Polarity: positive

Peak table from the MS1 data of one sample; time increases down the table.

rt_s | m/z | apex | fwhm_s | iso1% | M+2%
1042 | 612.634 | 3.4e1 | 4 | - | -
1042 | 313.237 | 2.9e1 | 10 | - | -
1042 | 776.756 | 2.1e1 | 3 | - | -
1042 | 682.639 | 6.1e1 | 4 | - | -
1042 | 522.491 | 5.8e1 | 20 | - | -
1042 | 716.675 | 5.0e1 | 5 | - | -
1042 | 508.476 | 4.7e1 | 11 | - | -
1042 | 748.728 | 3.5e1 | 4 | - | -
1042 | 544.487 | 2.6e1 | 16 | - | -
1043 | 643.583 | 6.0e1 | 11 | - | -
1043 | 589.531 | 5.4e1 | 7 | - | -
1043 | 687.631 | 4.8e1 | 5 | - | -
1043 | 570.585 | 4.4e1 | 4 | - | -
1043 | 743.695 | 2.6e1 | 5 | - | -
1043 | 738.709 | 4.1e1 | 5 | - | -
1043 | 494.459 | 3.1e1 | 20 | - | -
1043 | 775.699 | 2.7e1 | 5 | - | -
1043 | 455.420 | 1.4e1 | 4 | - | -
1044 | 542.567 | 2.7e1 | 4 | - | -
1044 | 480.435 | 2.4e1 | 3 | - | -
1044 | 585.506 | 4.7e1 | 13 | - | -
1044 | 357.263 | 4.5e1 | 12 | - | -
1044 | 532.473 | 3.3e1 | 3 | - | -
1044 | 217.107 | 3.1e1 | 7 | - | -
1044 | 504.444 | 2.5e1 | 7 | - | -
1044 | 751.724 | 1.7e1 | 3 | - | -
1045 | 595.594 | 6.2e1 | 2 | - | -
1045 | 628.572 | 6.1e1 | 3 | - | -
1045 | 539.524 | 4.9e1 | 6 | - | -
1045 | 766.726 | 3.1e1 | 5 | - | -
1045 | 506.456 | 3.0e1 | 5 | - | -
1045 | 505.436 | 2.6e1 | 9 | - | -
1045 | 424.364 | 2.5e1 | 3 | - | -
1045 | 436.360 | 1.8e1 | 3 | - | -
1045 | 481.450 | 1.6e1 | 4 | - | -
1045 | 730.695 | 5.1e1 | 7 | - | -
1045 | 597.609 | 5.0e1 | 7 | - | -
1045 | 698.654 | 4.6e1 | 3 | - | -
1045 | 492.441 | 2.4e1 | 4 | - | -
1046 | 708.516 | 6.1e1 | 5 | - | -
1046 | 670.615 | 5.6e1 | 13 | - | -
1046 | 671.608 | 5.0e1 | 10 | - | -
1046 | 719.559 | 4.2e1 | 6 | - | -
1046 | 445.320 | 3.3e1 | 4 | - | -
1046 | 129.988 | 2.8e1 | 33 | - | -
1046 | 516.441 | 1.6e1 | 4 | - | -
1046 | 629.558 | 6.1e1 | 13 | - | -
1046 | 665.646 | 6.1e1 | 7 | - | -
1046 | 534.497 | 5.8e1 | 7 | - | -
1046 | 548.501 | 5.6e1 | 7 | - | -
1046 | 626.557 | 4.9e1 | 5 | - | -
1046 | 685.621 | 4.5e1 | 4 | - | -
1046 | 543.455 | 3.2e1 | 4 | - | -
1046 | 529.437 | 2.9e1 | 5 | - | -
1046 | 583.478 | 2.4e1 | 3 | - | -
1046 | 764.720 | 2.3e1 | 7 | - | -
1047 | 655.577 | 5.0e1 | 10 | - | -
1047 | 510.488 | 4.5e1 | 4 | - | -
1047 | 525.502 | 4.3e1 | 4 | - | -
1047 | 556.452 | 3.2e1 | 6 | - | -
1047 | 518.461 | 3.1e1 | 8 | - | -
1047 | 527.524 | 2.8e1 | 4 | - | -
1047 | 136.024 | 1.5e1 | 4 | - | -
1047 | 560.508 | 5.3e1 | 9 | - | -
1047 | 601.545 | 4.8e1 | 4 | - | -
1047 | 547.484 | 4.7e1 | 6 | - | -
1047 | 401.281 | 4.4e1 | 6 | - | -
1047 | 669.594 | 4.3e1 | 4 | - | -
1047 | 663.450 | 3.4e1 | 4 | - | -
1047 | 484.477 | 2.5e1 | 5 | - | -
1047 | 733.556 | 2.1e1 | 5 | - | -
1048 | 653.629 | 6.0e1 | 5 | - | -
1048 | 575.518 | 6.0e1 | 7 | - | -
1048 | 710.672 | 4.7e1 | 8 | - | -
1048 | 508.471 | 4.6e1 | 6 | - | -
1048 | 726.655 | 3.4e1 | 4 | - | -
1048 | 723.665 | 3.1e1 | 5 | - | -
1048 | 226.949 | 2.6e1 | 14 | - | -
1048 | 502.412 | 1.7e1 | 4 | - | -
1048 | 336.303 | 1.4e1 | 4 | - | -
1048 | 661.621 | 6.2e1 | 5 | - | -
1048 | 549.501 | 5.5e1 | 3 | - | -
1048 | 599.542 | 5.0e1 | 4 | - | -
1048 | 701.640 | 4.6e1 | 5 | - | -
1048 | 570.598 | 3.3e1 | 5 | - | -
1048 | 103.959 | 2.7e1 | 6 | - | -
1048 | 501.396 | 1.7e1 | 4 | - | -
1048 | 861.672 | 1.6e1 | 5 | - | -
1048 | 250.178 | 1.4e1 | 4 | - | -
1048 | 826.739 | 1.3e1 | 3 | - | -
1049 | 520.472 | 5.6e1 | 10 | - | -
1049 | 551.518 | 5.3e1 | 7 | - | -
1049 | 537.512 | 4.3e1 | 9 | - | -
1049 | 763.536 | 3.3e1 | 5 | - | -
1049 | 598.628 | 3.3e1 | 4 | - | -
1049 | 545.460 | 3.0e1 | 4 | - | -
1049 | 740.687 | 2.8e1 | 4 | - | -
1049 | 273.167 | 2.3e1 | 3 | - | -
1049 | 520.486 | 3.4e1 | 5 | - | -
1049 | 528.551 | 2.6e1 | 12 | - | -
1049 | 341.267 | 1.5e1 | 8 | - | -
1049 | 393.292 | 1.3e1 | 7 | - | -
1050 | 684.616 | 6.2e1 | 10 | - | -
1050 | 659.618 | 5.9e1 | 3 | - | -
1050 | 675.649 | 5.6e1 | 4 | - | -
1050 | 559.496 | 3.4e1 | 3 | - | -
1050 | 524.507 | 6.0e1 | 9 | - | -
1050 | 639.645 | 5.7e1 | 5 | - | -
1050 | 628.572 | 5.6e1 | 6 | - | -
1050 | 685.616 | 5.2e1 | 7 | - | -
1050 | 747.557 | 3.5e1 | 4 | - | -
1050 | 571.477 | 3.1e1 | 4 | - | -
1050 | 695.495 | 1.0e1 | 4 | - | -
1051 | 651.644 | 5.8e1 | 3 | - | -
1051 | 615.550 | 5.4e1 | 9 | - | -
1051 | 671.607 | 4.8e1 | 7 | - | -
1051 | 748.717 | 5.8e1 | 6 | - | -
1051 | 424.366 | 2.4e1 | 3 | - | -
1051 | 408.351 | 2.2e1 | 5 | - | -
1051 | 457.330 | 1.6e1 | 4 | - | -
1052 | 663.637 | 6.4e1 | 9 | - | -
1052 | 659.608 | 6.2e1 | 4 | - | -
1052 | 698.635 | 6.1e1 | 6 | - | -
1052 | 589.536 | 6.1e1 | 9 | - | -
1052 | 539.531 | 4.8e1 | 7 | - | -
1052 | 770.718 | 4.1e1 | 7 | - | -
1052 | 756.681 | 3.9e1 | 6 | - | -
1052 | 728.687 | 3.7e1 | 5 | - | -
1052 | 517.437 | 3.7e1 | 16 | - | -
1052 | 713.649 | 3.0e1 | 4 | - | -
1052 | 574.520 | 6.3e1 | 5 | - | -
1052 | 677.654 | 5.6e1 | 8 | - | -
1052 | 673.633 | 5.1e1 | 3 | - | -
1052 | 479.424 | 2.0e1 | 4 | - | -
1052 | 483.435 | 1.2e1 | 5 | - | -
1053 | 603.554 | 6.2e1 | 4 | - | -
1053 | 526.526 | 6.2e1 | 16 | - | -
1053 | 182.190 | 6.0e1 | 17 | - | -
1053 | 567.547 | 4.8e1 | 7 | - | -
1053 | 714.658 | 4.7e1 | 5 | - | -
1053 | 532.479 | 3.9e1 | 7 | - | -
1053 | 217.106 | 2.9e1 | 4 | - | -
1053 | 763.714 | 1.9e1 | 4 | - | -
1053 | 548.513 | 6.2e1 | 4 | - | -
1053 | 565.548 | 5.1e1 | 5 | - | -
1053 | 380.330 | 2.4e1 | 6 | - | -
1053 | 466.424 | 2.1e1 | 5 | - | -
1054 | 670.604 | 5.9e1 | 3 | - | -
1054 | 401.286 | 4.3e1 | 12 | - | -
1054 | 313.234 | 3.2e1 | 5 | - | -
1054 | 750.723 | 3.2e1 | 4 | - | -
1054 | 619.434 | 2.0e1 | 4 | - | -
1054 | 553.543 | 6.0e1 | 8 | - | -
1054 | 523.489 | 4.1e1 | 8 | - | -
1054 | 217.101 | 3.3e1 | 7 | - | -
1054 | 415.303 | 2.5e1 | 7 | - | -
1055 | 464.411 | 2.4e1 | 9 | - | -
1055 | 339.352 | 2.3e1 | 8 | - | -
1055 | 128.143 | 5.5e1 | 3 | - | -
1055 | 657.591 | 5.0e1 | 4 | - | -
1055 | 145.984 | 3.3e1 | 11 | - | -
1055 | 489.335 | 2.6e1 | 6 | - | -
1055 | 514.534 | 2.2e1 | 5 | - | -
1056 | 628.565 | 5.0e1 | 4 | - | -
1056 | 730.698 | 4.0e1 | 6 | - | -
1056 | 116.108 | 3.0e1 | 3 | - | -
1056 | 102.091 | 2.2e1 | 3 | - | -
1056 | 158.964 | 5.9e1 | 11 | - | -
1056 | 595.592 | 5.3e1 | 4 | - | -
1056 | 413.266 | 3.5e1 | 8 | - | -
1056 | 558.487 | 3.5e1 | 9 | - | -
1056 | 764.725 | 2.8e1 | 3 | - | -
1056 | 664.460 | 1.8e1 | 4 | - | -
1056 | 478.431 | 1.7e1 | 6 | - | -
1057 | 430.915 | 5.7e1 | 7 | - | -
1057 | 714.672 | 5.2e1 | 7 | - | -
1057 | 357.257 | 3.9e1 | 5 | - | -
1057 | 129.989 | 3.6e1 | 13 | - | -
1057 | 731.703 | 3.4e1 | 6 | - | -
1057 | 443.337 | 2.7e1 | 4 | - | -
1057 | 705.545 | 2.6e1 | 6 | - | -
1057 | 406.327 | 2.4e1 | 4 | - | -
1057 | 124.086 | 1.7e1 | 4 | - | -
1057 | 485.360 | 1.3e1 | 5 | - | -
1057 | 357.263 | 4.6e1 | 12 | - | -
1057 | 611.619 | 4.6e1 | 9 | - | -
1057 | 549.507 | 4.5e1 | 7 | - | -
1058 | 675.636 | 5.2e1 | 4 | - | -
1058 | 711.663 | 3.6e1 | 4 | - | -
1058 | 401.935 | 2.5e1 | 3 | - | -
1058 | 495.467 | 2.0e1 | 4 | - | -
1058 | 658.615 | 6.1e1 | 8 | - | -
1058 | 734.708 | 5.9e1 | 17 | - | -
1058 | 684.614 | 5.9e1 | 4 | - | -
1058 | 670.609 | 5.7e1 | 8 | - | -
1058 | 695.651 | 4.9e1 | 4 | - | -
1058 | 598.516 | 3.8e1 | 5 | - | -
1058 | 469.921 | 2.7e1 | 5 | - | -
1058 | 743.701 | 2.5e1 | 3 | - | -
1058 | 709.522 | 2.2e1 | 3 | - | -
1058 | 530.465 | 2.2e1 | 4 | - | -
1058 | 135.003 | 2.0e1 | 6 | - | -
1058 | 490.431 | 1.6e1 | 4 | - | -
1059 | 730.679 | 6.2e1 | 4 | - | -
1059 | 601.532 | 5.8e1 | 7 | - | -
1059 | 668.619 | 5.7e1 | 4 | - | -
1059 | 764.533 | 3.1e1 | 4 | - | -
1059 | 496.466 | 2.8e1 | 5 | - | -
1059 | 634.874 | 2.2e1 | 4 | - | -
1059 | 573.501 | 4.6e1 | 10 | - | -
1059 | 726.667 | 3.9e1 | 11 | - | -
1059 | 506.463 | 3.1e1 | 6 | - | -
1059 | 446.885 | 1.7e1 | 4 | - | -
1059 | 481.449 | 1.7e1 | 5 | - | -
1059 | 424.372 | 1.4e1 | 7 | - | -
1060 | 702.669 | 6.1e1 | 5 | - | -
1060 | 651.642 | 6.0e1 | 8 | - | -
1060 | 522.498 | 4.7e1 | 3 | - | -
1060 | 525.515 | 3.3e1 | 11 | - | -
1060 | 768.692 | 2.8e1 | 4 | - | -
1060 | 273.162 | 2.5e1 | 4 | - | -
1060 | 242.924 | 2.2e1 | 5 | - | -
1060 | 696.663 | 6.2e1 | 4 | - | -
1060 | 521.479 | 3.4e1 | 6 | - | -
1060 | 694.473 | 2.2e1 | 5 | - | -
1060 | 380.337 | 2.0e1 | 5 | - | -
1060 | 261.127 | 1.4e1 | 4 | - | -
1060 | 561.389 | 1.1e1 | 6 | - | -
1061 | 526.521 | 5.8e1 | 10 | - | -
1061 | 521.471 | 4.7e1 | 15 | - | -
1061 | 599.516 | 4.3e1 | 10 | - | -
1061 | 751.538 | 3.8e1 | 4 | - | -
1061 | 545.475 | 3.6e1 | 3 | - | -
1061 | 762.769 | 2.8e1 | 4 | - | -
1061 | 828.753 | 1.2e1 | 3 | - | -
1061 | 710.667 | 6.1e1 | 7 | - | -
1061 | 575.525 | 5.6e1 | 8 | - | -
1061 | 537.511 | 4.0e1 | 5 | - | -
1061 | 511.497 | 3.7e1 | 4 | - | -
1061 | 519.452 | 2.7e1 | 5 | - | -
1062 | 642.589 | 6.0e1 | 4 | - | -
1062 | 613.556 | 5.4e1 | 5 | - | -
1062 | 512.519 | 4.1e1 | 14 | - | -
1062 | 713.638 | 3.9e1 | 4 | - | -
1062 | 509.474 | 2.7e1 | 9 | - | -
1062 | 429.310 | 2.7e1 | 6 | - | -
1062 | 410.342 | 2.0e1 | 4 | - | -
1062 | 461.374 | 1.4e1 | 4 | - | -
1062 | 524.517 | 5.2e1 | 8 | - | -
1062 | 547.489 | 4.2e1 | 13 | - | -
1062 | 570.590 | 3.7e1 | 5 | - | -
1062 | 528.549 | 2.8e1 | 4 | - | -
1062 | 505.430 | 2.7e1 | 5 | - | -
1062 | 493.440 | 2.6e1 | 6 | - | -
1062 | 763.516 | 2.3e1 | 3 | - | -
1062 | 497.471 | 1.8e1 | 4 | - | -
1062 | 441.300 | 1.4e1 | 4 | - | -
1063 | 718.700 | 5.2e1 | 5 | - | -
1063 | 641.578 | 5.1e1 | 8 | - | -
1063 | 691.679 | 4.8e1 | 5 | - | -
1063 | 539.520 | 4.7e1 | 12 | - | -
1063 | 124.087 | 1.9e1 | 3 | - | -
1063 | 341.268 | 1.8e1 | 4 | - | -
1063 | 657.600 | 6.0e1 | 15 | - | -
1063 | 715.680 | 4.1e1 | 8 | - | -
1063 | 750.707 | 3.9e1 | 5 | - | -
1063 | 584.508 | 3.5e1 | 7 | - | -
1063 | 555.554 | 3.3e1 | 5 | - | -
1063 | 495.464 | 2.5e1 | 6 | - | -
1063 | 478.428 | 2.3e1 | 5 | - | -
1063 | 483.458 | 2.0e1 | 4 | - | -
1063 | 136.024 | 1.4e1 | 6 | - | -
1064 | 656.598 | 5.9e1 | 7 | - | -
1064 | 573.512 | 5.1e1 | 3 | - | -
1064 | 533.467 | 4.5e1 | 3 | - | -
1064 | 728.671 | 3.8e1 | 5 | - | -
1064 | 586.540 | 3.4e1 | 5 | - | -
1064 | 569.574 | 3.0e1 | 5 | - | -
1064 | 569.456 | 1.8e1 | 3 | - | -
1065 | 553.539 | 6.0e1 | 6 | - | -
1065 | 720.694 | 5.9e1 | 5 | - | -
1065 | 567.561 | 5.7e1 | 5 | - | -
1065 | 642.586 | 5.7e1 | 3 | - | -
1065 | 586.525 | 4.5e1 | 3 | - | -
1065 | 385.295 | 4.2e1 | 4 | - | -
1065 | 557.465 | 3.9e1 | 13 | - | -
1065 | 496.476 | 3.6e1 | 7 | - | -
1065 | 517.434 | 3.5e1 | 7 | - | -
1065 | 762.680 | 3.2e1 | 3 | - | -
1065 | 170.095 | 1.4e1 | 5 | - | -
1065 | 574.526 | 5.9e1 | 8 | - | -
1065 | 671.615 | 5.9e1 | 3 | - | -
1065 | 522.496 | 5.3e1 | 4 | - | -
1065 | 339.344 | 1.8e1 | 3 | - | -
1065 | 407.336 | 1.3e1 | 5 | - | -
1066 | 744.710 | 4.3e1 | 4 | - | -
1066 | 760.704 | 3.7e1 | 4 | - | -
1066 | 544.481 | 3.6e1 | 3 | - | -
1066 | 505.440 | 3.0e1 | 5 | - | -
1066 | 273.167 | 2.2e1 | 5 | - | -
1066 | 391.284 | 2.0e1 | 4 | - | -
1067 | 535.496 | 4.8e1 | 4 | - | -
1067 | 545.475 | 4.3e1 | 5 | - | -
1067 | 508.484 | 3.9e1 | 8 | - | -
1067 | 507.457 | 3.3e1 | 8 | - | -
1067 | 598.522 | 2.9e1 | 4 | - | -
1067 | 503.435 | 2.8e1 | 3 | - | -
1067 | 380.330 | 2.1e1 | 4 | - | -
1067 | 548.512 | 6.0e1 | 10 | - | -
1067 | 575.517 | 5.9e1 | 6 | - | -
1068 | 600.532 | 6.3e1 | 9 | - | -
1068 | 670.622 | 5.4e1 | 7 | - | -
1068 | 696.656 | 5.3e1 | 3 | - | -
1069 | 312.896 | 6.2e1 | 3 | - | -
1069 | 100.111 | 5.3e1 | 2 | - | -
1070 | 178.991 | 4.0e1 | 3 | - | -
1070 | 109.965 | 2.7e1 | 3 | - | -
1070 | 508.705 | 2.4e1 | 4 | - | -
1070 | 137.969 | 6.4e1 | 4 | - | -
1070 | 183.964 | 4.1e1 | 3 | - | -
1070 | 114.972 | 4.0e1 | 3 | - | -
1070 | 158.001 | 3.8e1 | 4 | - | -
1070 | 201.978 | 2.8e1 | 3 | - | -
1070 | 108.961 | 1.7e1 | 4 | - | -
1072 | 475.721 | 2.7e1 | 5 | - | -
1072 | 487.722 | 2.3e1 | 4 | - | -
1072 | 110.517 | 3.2e1 | 4 | - | -
1073 | 370.836 | 4.8e1 | 4 | - | -
1073 | 354.839 | 3.8e1 | 5 | - | -
1073 | 283.911 | 3.2e1 | 4 | - | -
1073 | 214.890 | 2.7e1 | 5 | - | -
1073 | 117.940 | 2.6e1 | 2 | - | -
1073 | 139.466 | 1.8e1 | 4 | - | -
1073 | 396.742 | 3.6e1 | 3 | - | -
1074 | 174.954 | 5.2e1 | 4 | - | -
1074 | 341.814 | 5.1e1 | 5 | - | -
1074 | 133.930 | 4.3e1 | 3 | - | -
1074 | 296.850 | 1.3e1 | 5 | - | -
1074 | 292.862 | 9.1e0 | 4 | - | -
1074 | 102.012 | 7.1e0 | 4 | - | -
1075 | 122.967 | 1.3e1 | 6 | - | -
1075 | 148.960 | 8.1e0 | 2 | - | -
1075 | 113.021 | 8.1e0 | 4 | - | -
1075 | 112.958 | 6.2e1 | 22 | - | -
1075 | 294.858 | 3.4e1 | 5 | - | -
1075 | 391.787 | 2.1e1 | 4 | - | -
1075 | 411.764 | 7.1e0 | 3 | - | -
1076 | 115.965 | 4.0e1 | 2 | - | -
1076 | 157.997 | 2.2e1 | 2 | - | -
1076 | 163.995 | 2.0e1 | 7 | - | -
1076 | 170.975 | 1.5e1 | 4 | - | -
1076 | 479.699 | 1.5e1 | 4 | - | -
1076 | 421.796 | 2.0e1 | 3 | - | -
1076 | 148.471 | 1.6e1 | 6 | - | -
1076 | 108.959 | 1.5e1 | 6 | - | -
1076 | 445.758 | 1.4e1 | 3 | - | -
1077 | 321.888 | 1.6e1 | 9 | - | -
1077 | 262.854 | 3.6e1 | 5 | - | -
1077 | 152.997 | 2.2e1 | 5 | - | -
1077 | 105.960 | 1.3e1 | 3 | - | -
1078 | 183.981 | 2.7e1 | 5 | - | -
1078 | 236.943 | 1.2e1 | 4 | - | -
1078 | 299.903 | 3.0e1 | 6 | - | -
1079 | 110.519 | 4.5e1 | 9 | - | -
1079 | 361.793 | 1.4e1 | 4 | - | -
1079 | 117.937 | 4.1e1 | 4 | - | -
1079 | 137.987 | 3.0e1 | 7 | - | -
1079 | 300.897 | 2.3e1 | 3 | - | -
1079 | 125.472 | 1.3e1 | 7 | - | -
1079 | 103.956 | 9.1e0 | 7 | - | -
1080 | 156.966 | 4.7e1 | 9 | - | -
1080 | 115.967 | 3.9e1 | 4 | - | -
1080 | 163.991 | 1.9e1 | 4 | - | -
1080 | 291.858 | 1.7e1 | 6 | - | -
1080 | 364.790 | 1.1e1 | 5 | - | -
1080 | 642.638 | 9.1e0 | 6 | - | -
1080 | 155.992 | 2.9e1 | 4 | - | -
1080 | 176.972 | 1.7e1 | 4 | - | -
1081 | 109.019 | 2.2e1 | 12 | - | -
1081 | 512.822 | 4.1e1 | 6 | - | -
1081 | 126.955 | 2.1e1 | 6 | - | -
1081 | 285.894 | 2.0e1 | 5 | - | -
1081 | 208.943 | 9.1e0 | 5 | - | -
1081 | 569.652 | 7.1e0 | 7 | - | -
1082 | 406.790 | 2.4e1 | 15 | - | -
1082 | 140.994 | 1.7e1 | 3 | - | -
1082 | 525.697 | 1.6e1 | 4 | - | -
1082 | 256.886 | 3.4e1 | 7 | - | -
1082 | 146.974 | 2.3e1 | 8 | - | -
1082 | 185.918 | 1.6e1 | 7 | - | -
1082 | 217.858 | 1.6e1 | 4 | - | -
1083 | 263.866 | 4.2e1 | 6 | - | -
1083 | 276.897 | 3.1e1 | 5 | - | -
1083 | 100.510 | 2.4e1 | 18 | - | -
1083 | 237.388 | 7.1e0 | 4 | - | -
1083 | 171.995 | 5.0e1 | 8 | - | -
1083 | 238.373 | 1.7e1 | 4 | - | -
1083 | 185.982 | 1.7e1 | 7 | - | -
1083 | 714.572 | 1.1e1 | 6 | - | -
1084 | 185.914 | 1.8e1 | 8 | - | -
